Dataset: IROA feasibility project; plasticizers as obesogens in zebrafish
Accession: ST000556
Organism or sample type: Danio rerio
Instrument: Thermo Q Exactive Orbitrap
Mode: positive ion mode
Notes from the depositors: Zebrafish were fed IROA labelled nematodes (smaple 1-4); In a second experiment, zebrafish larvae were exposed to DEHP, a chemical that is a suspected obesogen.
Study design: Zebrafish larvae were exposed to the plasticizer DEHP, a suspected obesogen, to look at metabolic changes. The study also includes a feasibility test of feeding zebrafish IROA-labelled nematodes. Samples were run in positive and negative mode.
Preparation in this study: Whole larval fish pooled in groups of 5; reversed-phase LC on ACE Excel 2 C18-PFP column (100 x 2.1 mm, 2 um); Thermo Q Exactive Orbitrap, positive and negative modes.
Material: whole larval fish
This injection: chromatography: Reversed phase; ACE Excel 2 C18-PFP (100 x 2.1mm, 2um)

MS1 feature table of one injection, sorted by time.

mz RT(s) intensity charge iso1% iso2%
89.507 574 1.6e5 - - -
90.550 574 6.6e4 - - -
130.159 575 4.5e4 - - -
73.532 575 6.9e4 - - -
109.042 575 6.6e4 - - -
227.128 576 6.1e4 - - -
89.507 576 1.8e5 - - -
97.991 576 1.6e5 - - -
174.185 576 1.3e5 1 13 -
240.193 576 7.9e4 - - -
73.532 577 6.0e4 - - -
305.123 577 1.8e5 1 14 -
83.517 577 7.9e4 - - -
349.114 577 5.3e4 1 21 -
179.106 577 4.5e4 - - -
281.135 578 4.8e4 - - -
89.507 578 1.9e5 - - -
83.037 578 6.0e4 - - -
99.014 579 6.9e4 - - -
345.227 579 4.8e4 - - -
161.096 580 1.1e5 - - -
83.517 580 7.6e4 - - -
135.554 580 4.4e4 - - -
111.537 581 1.1e5 - - -
186.019 581 6.8e4 - - -
106.029 581 5.3e4 - - -
147.062 581 1.3e5 - - -
168.016 582 9.6e4 - - -
82.022 582 2.0e5 - - -
102.063 582 8.0e4 - - -
143.106 582 6.5e4 - - -
295.151 582 1.4e5 1 15 -
125.096 583 6.3e4 - - -
90.506 583 7.8e4 - - -
214.122 583 6.1e4 - - -
297.166 583 5.5e4 - - -
325.124 583 4.5e4 - - -
176.107 583 6.2e4 - - -
89.507 583 1.8e5 - - -
255.156 583 1.4e5 1 15 -
155.106 583 1.3e5 - - -
109.101 583 9.1e4 - - -
184.123 583 5.2e4 - - -
233.174 584 1.9e5 - - -
325.161 584 1.2e5 1 18 -
337.161 584 5.8e4 - - -
253.141 584 5.1e4 - - -
83.517 584 7.5e4 - - -
73.532 584 7.2e4 - - -
337.126 584 5.5e4 1 22 -
369.189 586 1.1e5 1 22 -
135.080 586 5.1e4 - - -
149.059 587 1.4e5 1 10 -
211.097 587 1.3e5 1 15 -
90.550 587 7.7e4 - - -
89.507 587 1.7e5 - - -
83.517 587 7.6e4 - - -
102.532 588 2.2e5 - - -
83.037 588 4.7e4 - - -
83.517 588 7.1e4 - - -
152.947 588 6.5e4 - - -
111.522 589 7.0e4 - - -
197.117 589 6.6e4 - - -
102.006 589 9.9e4 - - -
129.091 589 9.5e4 - - -
295.151 590 8.0e4 1 16 -
215.127 590 6.1e4 - - -
157.122 590 8.7e4 1 12 -
99.014 590 6.5e4 - - -
173.117 590 8.0e4 - - -
89.507 591 1.8e5 - - -
83.037 591 6.0e4 - - -
185.117 592 2.4e5 1 11 -
139.111 592 7.9e4 - - -
150.559 592 6.3e4 - - -
203.127 592 2.3e5 1 11 -
162.067 592 1.9e5 2 15 -
123.049 593 2.2e5 - - -
102.061 593 1.1e5 - - -
94.546 593 1.0e5 - - -
83.517 593 7.7e4 - - -
131.533 593 6.9e4 - - -
124.544 593 5.5e4 - - -
99.014 593 5.2e4 - - -
171.138 593 9.1e4 - - -
193.974 593 5.1e4 - - -
153.127 594 7.2e4 - - -
327.216 594 6.4e4 1 21 -
82.022 594 2.1e5 - - -
95.044 594 1.2e5 - - -
369.189 594 6.5e4 - - -
104.532 594 4.6e4 - - -
381.188 594 7.9e4 - - -
90.550 594 5.7e4 - - -
442.336 595 1.1e5 1 28 -
88.076 596 1.8e5 - - -
73.532 596 7.8e4 - - -
325.124 596 4.6e4 - - -
255.121 596 4.3e4 - - -
205.158 598 7.2e4 1 17 -
90.507 598 6.6e4 - - -
223.169 598 2.5e5 1 14 -
263.162 598 1.3e5 - - -
90.505 598 7.7e4 - - -
222.146 598 6.6e4 - - -
349.140 598 6.1e4 - - -
293.076 599 1.7e5 1 13 -
89.507 599 1.6e5 - - -
152.016 599 6.9e4 - - -
89.507 600 1.5e5 - - -
73.532 600 6.1e4 - - -
529.168 600 5.5e4 - - -
186.149 600 4.8e4 - - -
132.512 600 1.2e5 - - -
200.164 600 9.5e4 - - -
361.106 600 1.8e5 1 20 -
101.528 600 1.3e5 - - -
164.069 600 1.1e5 - - -
118.065 600 1.1e5 - - -
385.606 600 1.0e5 - - -
140.538 600 9.8e4 - - -
121.065 600 9.7e4 - - -
143.031 600 7.5e4 - - -
261.055 600 6.2e4 - - -
201.556 600 4.6e4 - - -
607.223 601 3.5e5 1 29 4
131.031 601 2.1e5 - - -
151.112 601 1.6e5 - - -
882.338 601 1.2e5 - - -
91.054 601 1.1e5 - - -
413.639 601 1.1e5 2 41 -
143.555 601 7.3e4 - - -
181.825 601 6.0e4 - - -
563.262 601 5.1e4 - - -
131.523 601 4.4e4 - - -
601.208 601 1.9e5 1 31 -
357.574 601 1.8e5 2 39 -
273.075 601 1.5e5 - - -
326.096 601 1.5e5 1 10 -
141.518 601 1.5e5 - - -
585.238 601 1.4e5 1 39 -
327.192 601 1.3e5 - - -
320.089 601 1.3e5 1 27 -
401.101 601 1.1e5 1 17 -
221.092 601 1.1e5 - - -
582.234 601 1.0e5 2 47 -
155.023 601 9.2e4 - - -
501.156 601 8.7e4 1 26 -
133.101 601 7.1e4 - - -
164.028 601 7.1e4 - - -
883.331 601 7.0e4 1 22 -
120.056 601 6.6e4 - - -
165.550 601 6.5e4 - - -
629.204 601 6.3e4 - - -
445.089 601 5.6e4 - - -
489.081 601 5.5e4 - - -
91.542 601 5.1e4 - - -
164.047 601 5.0e4 - - -
137.059 601 4.7e4 - - -
107.049 601 2.0e5 - - -
248.052 601 2.0e5 - - -
201.055 601 1.9e5 - - -
150.523 601 1.8e5 - - -
208.060 601 1.3e5 - - -
113.036 601 1.0e5 - - -
77.038 601 9.1e4 - - -
441.671 601 7.1e4 2 66 -
152.036 601 6.1e4 - - -
84.057 601 5.6e4 - - -
386.109 601 5.4e4 - - -
377.078 601 4.8e4 - - -
313.175 601 4.4e4 - - -
152.561 601 2.3e5 2 20 -
305.045 601 2.0e5 - - -
160.550 601 1.9e5 2 12 -
346.069 601 1.1e5 1 15 -
402.132 601 1.0e5 - - -
366.086 601 9.1e4 - - -
108.536 601 7.8e4 - - -
323.054 601 6.8e4 - - -
102.062 601 5.2e4 - - -
246.046 601 4.7e4 - - -
111.541 602 3.3e5 - - -
89.507 602 1.5e5 - - -
194.052 602 1.4e5 - - -
100.029 602 1.2e5 - - -
159.531 602 1.0e5 - - -
172.057 602 2.4e5 - - -
139.018 602 1.8e5 - - -
169.122 602 1.8e5 1 18 -
379.117 602 6.4e4 - - -
154.029 602 4.9e4 - - -
88.023 602 2.9e5 - - -
101.528 602 1.2e5 - - -
252.156 602 1.3e5 - - -
209.115 602 7.1e4 - - -
230.175 603 2.2e5 1 13 -
265.082 603 1.5e5 1 12 -
212.164 603 1.3e5 - - -
83.517 603 5.8e4 - - -
203.081 603 4.4e4 - - -
155.107 603 1.4e5 1 14 -
187.133 603 6.3e4 - - -
119.086 603 6.1e4 - - -
106.029 603 5.7e4 - - -
90.507 604 6.3e4 - - -
96.526 604 4.4e4 - - -
191.104 604 2.0e5 - - -
162.076 604 1.8e5 - - -
89.507 604 1.7e5 - - -
223.169 604 1.5e5 1 15 -
263.162 604 1.4e5 1 14 -
97.515 604 8.6e4 - - -
353.221 604 5.9e4 - - -
349.257 604 4.8e4 - - -
144.992 604 4.5e4 - - -
92.522 605 3.4e5 - - -
216.195 605 9.3e4 - - -
238.178 605 8.0e4 - - -
307.091 606 7.1e4 - - -
113.017 606 5.0e4 - - -
237.109 606 4.5e4 - - -
90.504 606 7.3e4 - - -
112.018 606 3.0e5 - - -
385.183 607 5.2e4 1 22 -
313.162 607 4.7e4 - - -
377.185 607 1.8e5 1 28 -
109.022 607 1.0e5 - - -
73.532 607 7.3e4 - - -
82.022 608 2.1e5 - - -
89.507 608 1.7e5 - - -
83.517 608 8.0e4 - - -
225.112 608 6.4e4 - - -
295.152 608 5.4e4 - - -
82.019 608 5.0e4 - - -
109.042 608 5.8e4 - - -
90.507 608 6.5e4 - - -
90.549 609 7.8e4 - - -
162.076 609 1.5e5 - - -
103.037 609 7.1e4 - - -
123.040 609 4.4e4 - - -
339.120 610 4.9e4 - - -
323.145 610 1.5e5 1 15 -
102.061 610 9.6e4 - - -
109.522 611 1.1e5 - - -
90.521 611 6.9e4 - - -
99.014 611 6.3e4 - - -
130.522 611 5.2e4 - - -
353.156 611 4.7e4 1 24 -
318.190 611 4.6e4 - - -
89.507 611 1.6e5 - - -
311.146 611 1.9e5 1 16 -
381.187 611 5.8e4 1 15 -
213.146 612 3.3e5 1 10 -
191.164 612 2.6e5 1 11 -
353.193 612 4.4e4 1 13 -
83.037 612 4.9e4 - - -
82.022 613 2.0e5 - - -
73.532 613 6.7e4 - - -
90.548 614 7.6e4 - - -
83.517 615 7.3e4 - - -
171.138 615 5.4e4 - - -
104.532 615 4.5e4 - - -
156.042 615 1.4e5 - - -
369.189 615 7.6e4 1 19 -
349.257 615 4.6e4 1 20 -
88.023 616 1.8e5 - - -
337.161 616 6.6e4 - - -
313.162 616 5.8e4 - - -
90.506 616 6.5e4 - - -
216.195 616 4.4e4 - - -
73.532 616 6.8e4 - - -
89.507 617 1.5e5 - - -
102.062 617 9.3e4 - - -
90.550 617 6.9e4 - - -
90.507 618 6.2e4 - - -
397.183 618 4.7e4 1 20 -
221.092 618 1.2e5 1 14 -
186.019 619 6.8e4 - - -
90.506 619 5.1e4 - - -
89.507 619 1.6e5 - - -
103.031 619 1.4e5 - - -
165.091 619 5.3e4 - - -
119.086 620 8.1e4 - - -
147.080 620 4.6e4 - - -
102.007 621 1.0e5 - - -
227.128 621 5.9e4 - - -
500.379 622 1.1e5 - - -
353.155 622 4.6e4 - - -
82.022 622 1.7e5 - - -
102.062 623 8.4e4 - - -
381.188 624 8.1e4 1 25 -
83.517 624 7.0e4 - - -
277.129 624 5.5e4 - - -
317.150 624 4.4e4 - - -
387.274 624 8.2e4 1 20 -
427.264 624 6.6e4 1 28 -
152.947 624 6.4e4 - - -
342.137 624 4.7e4 - - -
308.243 624 8.1e4 - - -
99.014 624 4.9e4 - - -
311.146 625 1.5e5 - - -
291.217 625 1.5e5 1 19 -
313.199 625 8.9e4 1 18 -
90.507 625 5.6e4 - - -
73.532 625 6.1e4 - - -
82.022 626 1.8e5 - - -
89.507 626 1.6e5 - - -
169.075 627 1.1e5 2 24 -
217.143 627 1.9e5 1 12 -
199.133 627 1.4e5 1 12 -
311.182 627 4.5e4 - - -
369.189 628 1.5e5 1 17 -
237.109 628 5.9e4 - - -
123.080 628 1.7e5 - - -
181.122 628 7.7e4 - - -
405.285 629 1.7e5 1 26 -
427.264 629 2.9e5 1 22 3
83.517 629 6.7e4 - - -
222.119 629 6.5e4 2 26 -
90.507 629 5.9e4 - - -
242.632 629 7.0e4 2 29 -
102.060 630 9.7e4 - - -
90.548 630 6.7e4 - - -
229.143 630 4.9e4 - - -
90.507 630 5.8e4 - - -
99.014 630 5.4e4 - - -
155.107 630 2.5e5 1 10 -
173.117 630 5.4e4 - - -
315.264 631 5.1e4 1 19 -
82.022 631 1.7e5 - - -
147.062 631 4.9e4 - - -
387.274 632 1.0e5 - - -
90.503 632 7.0e4 - - -
89.507 633 1.5e5 - - -
385.183 633 5.2e4 1 26 -
83.517 633 7.7e4 - - -
369.189 633 1.1e5 1 18 -
90.549 634 6.9e4 - - -
119.086 634 7.0e4 - - -
73.532 634 6.6e4 - - -
121.065 635 4.8e4 - - -
182.599 635 9.4e4 - - -
162.086 635 5.2e4 - - -
183.101 635 4.7e4 - - -
289.247 635 5.1e4 - - -
184.986 636 5.9e4 - - -
88.023 636 1.6e5 - - -
387.274 636 1.7e5 1 23 -
405.285 636 1.1e5 1 20 -
422.311 636 5.8e4 1 27 -
242.632 636 5.0e4 2 27 -
318.190 637 8.6e4 - - -
222.119 637 7.6e4 2 25 -
195.137 637 5.6e4 - - -
230.174 637 5.5e4 - - -
301.163 637 4.6e4 - - -
323.145 637 2.3e5 1 17 -
235.130 637 6.8e4 - - -
213.148 637 6.1e4 1 16 -
79.018 638 3.6e5 - - -
90.549 639 6.4e4 - - -
249.146 639 4.4e4 - - -
89.507 639 1.5e5 - - -
209.154 639 1.1e5 1 13 -
171.101 639 8.0e4 - - -
203.127 639 4.3e4 - - -
102.062 639 7.8e4 - - -
90.521 639 6.0e4 - - -
153.091 639 5.6e4 - - -
90.507 640 5.8e4 - - -
155.143 640 5.0e4 - - -
102.006 640 9.8e4 - - -
601.187 640 6.0e4 1 29 -
90.528 641 1.0e5 - - -
73.532 641 6.2e4 - - -
237.087 641 7.8e4 1 13 -
214.180 642 4.9e4 - - -
215.127 642 4.5e4 - - -
149.059 642 6.9e4 - - -
102.061 642 9.4e4 - - -
199.180 643 4.9e4 - - -
381.188 644 5.0e4 1 30 -
327.141 644 8.1e4 1 14 -
99.014 644 5.2e4 - - -
245.165 644 4.6e4 1 23 -
236.161 645 4.9e4 - - -
232.190 645 5.6e4 - - -
90.507 646 6.1e4 - - -
73.532 646 6.0e4 - - -
201.148 646 5.3e4 - - -
83.517 646 6.5e4 - - -
558.418 646 1.0e5 - - -
227.163 646 6.4e4 1 17 -
243.158 646 5.0e4 - - -
311.145 647 1.0e5 1 18 -
89.507 648 1.3e5 - - -
83.517 648 6.1e4 - - -
151.112 648 5.1e4 - - -
327.141 649 2.1e5 1 14 -
